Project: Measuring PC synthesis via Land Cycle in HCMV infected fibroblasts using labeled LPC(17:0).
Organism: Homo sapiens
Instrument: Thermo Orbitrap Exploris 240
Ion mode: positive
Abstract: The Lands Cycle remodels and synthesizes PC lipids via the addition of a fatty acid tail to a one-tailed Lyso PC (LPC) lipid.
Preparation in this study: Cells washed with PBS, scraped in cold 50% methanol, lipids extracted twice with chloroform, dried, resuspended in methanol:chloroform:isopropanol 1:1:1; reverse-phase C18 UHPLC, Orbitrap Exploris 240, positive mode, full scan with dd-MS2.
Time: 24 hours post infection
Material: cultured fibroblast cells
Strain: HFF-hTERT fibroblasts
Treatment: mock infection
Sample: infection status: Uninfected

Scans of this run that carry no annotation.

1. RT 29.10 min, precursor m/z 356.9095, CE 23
202.0892	100
202.0659	97
182.0831	54
170.9213	52
144.0215	50
59.9717	49
65.9079	48
126.8487	46
66.0099	45
63.9842	44
145.9582	43

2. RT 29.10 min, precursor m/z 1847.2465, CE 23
202.0891	100
786.1970	61
700.9415	60
159.0777	59
875.4889	57
1094.7898	55
152.6797	54

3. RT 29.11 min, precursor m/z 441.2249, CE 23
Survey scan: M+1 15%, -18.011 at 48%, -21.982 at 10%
441.2246	100
401.1699	5
414.1439	4
190.9603	4
286.9013	4

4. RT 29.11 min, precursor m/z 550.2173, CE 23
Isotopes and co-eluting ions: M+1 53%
202.0658	100
158.9379	46
293.2966	45
318.1386	45
307.2551	44
183.1241	44
541.3116	42
283.9019	42

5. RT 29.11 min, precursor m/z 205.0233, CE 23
205.0231	100
88.9781	19
202.0658	18
195.8901	11
196.0665	10
112.0871	9
109.0641	9

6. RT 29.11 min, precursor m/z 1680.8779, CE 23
1016.3099	100
1344.0259	99
266.5585	97
440.9280	93
291.4589	93
619.0330	88
240.0543	87
445.7722	86
666.4904	85

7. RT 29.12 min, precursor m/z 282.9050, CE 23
202.0891	100
104.8597	51
165.9348	50
89.0883	49
256.7740	45
278.1835	45
78.0885	44
206.7657	44

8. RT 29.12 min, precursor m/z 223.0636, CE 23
223.0638	100
106.8951	12
197.8642	12

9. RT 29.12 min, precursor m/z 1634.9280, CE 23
542.0183	100
611.6932	97
757.5096	97
273.1395	90
244.5109	88
637.9099	87
172.9769	83
330.7764	80
192.6188	78
198.4719	76
290.0629	74

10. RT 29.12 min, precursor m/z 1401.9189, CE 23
202.0890	100
928.9620	70
866.7495	65
706.8451	64
729.2881	62
873.0259	59
558.4880	56
627.1577	53
392.3305	49

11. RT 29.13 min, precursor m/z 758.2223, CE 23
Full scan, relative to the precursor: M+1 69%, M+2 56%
299.0616	100
429.0890	58
503.1067	48
355.0698	47
359.0275	38
415.0361	36
281.0516	29
239.0948	23
221.0845	15
149.0450	10
341.0180	9
758.2234	8
225.0434	7
299.0817	6
167.0557	6
123.8969	6
369.1205	5
98.0879	5

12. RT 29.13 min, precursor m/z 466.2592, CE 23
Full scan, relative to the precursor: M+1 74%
78.3832	100
225.6234	100
262.9556	86
68.8774	84
169.8672	84

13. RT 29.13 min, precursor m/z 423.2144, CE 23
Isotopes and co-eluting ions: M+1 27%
423.2142	100
54.9562	9
104.9388	9
318.8438	8
56.9838	8
165.0653	8

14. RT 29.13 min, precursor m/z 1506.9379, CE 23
202.0658	100
398.8232	88
972.4875	79
311.0363	79
759.3772	78
1003.0741	73
414.0743	70
298.1551	67
228.1194	64
578.7527	64
270.0059	59

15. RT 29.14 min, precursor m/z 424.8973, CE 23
202.0658	100
356.8061	46
154.9675	46
371.2461	45
69.0515	43
80.0160	43
75.0457	41

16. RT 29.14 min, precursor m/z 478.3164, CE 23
55.0100	100
314.1566	98
78.0057	97
68.9866	90
74.0441	88

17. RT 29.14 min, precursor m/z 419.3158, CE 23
51.0895	100
97.8235	76
388.4002	73
275.4294	69
64.8136	66
61.1857	64
211.6666	64
182.5836	63

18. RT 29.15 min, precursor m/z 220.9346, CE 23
90.9767	100
202.0892	44
158.1620	23

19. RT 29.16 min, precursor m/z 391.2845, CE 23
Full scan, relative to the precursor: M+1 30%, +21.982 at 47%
235.7943	100
50.0342	97
308.1394	91
80.8759	90
73.0708	86
159.1544	82

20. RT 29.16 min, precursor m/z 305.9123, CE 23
303.0005	100
272.9052	100
222.0247	97
87.8789	95
71.9216	94
239.0536	93
128.0205	92
66.9816	83

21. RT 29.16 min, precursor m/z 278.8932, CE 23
203.0853	100
255.8254	17

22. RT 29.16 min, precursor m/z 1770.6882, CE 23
202.0891	100
197.9771	67
1766.6633	64
858.7625	62
639.1573	60
451.3443	60
789.2624	59
267.6815	58
386.4592	58
349.8693	50

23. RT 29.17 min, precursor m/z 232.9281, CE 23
89.8198	100
64.3399	99
108.8223	98
162.7834	92
81.8326	88
97.1825	86
56.6726	84
223.5321	84
108.8007	82

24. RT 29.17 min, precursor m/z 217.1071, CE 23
217.1061	100
103.0731	22
81.0079	22
209.0726	20
107.8697	19
155.0701	18

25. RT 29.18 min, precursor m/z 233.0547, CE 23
233.0546	100
54.0729	14
162.8168	14
134.8431	14
129.9810	14
126.8676	13

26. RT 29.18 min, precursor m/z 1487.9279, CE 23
1094.2214	100
1449.4547	95
538.4283	91
1041.2109	89
661.6611	84
188.0812	80
163.7985	80
184.8499	80

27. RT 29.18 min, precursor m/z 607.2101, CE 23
568.0714	100
502.5544	97
528.5892	87
131.9035	83

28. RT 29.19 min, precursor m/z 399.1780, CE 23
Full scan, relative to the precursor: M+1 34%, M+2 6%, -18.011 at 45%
399.1776	100
108.0063	3
50.0187	2
163.8910	2

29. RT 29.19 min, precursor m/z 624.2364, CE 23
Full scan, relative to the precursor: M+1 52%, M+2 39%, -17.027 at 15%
202.0890	100
295.1052	86
153.0107	64
239.0955	62
341.9535	58
119.9458	56
515.9773	56
577.1696	55
80.0400	55
427.9914	53
66.9648	51
407.0404	50
76.9012	50

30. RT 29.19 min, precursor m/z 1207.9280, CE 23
202.0891	100
987.1118	69
492.7559	67
260.9291	67
140.8687	63
944.8927	63
832.0585	61
342.4111	55
179.8752	55
395.4570	51
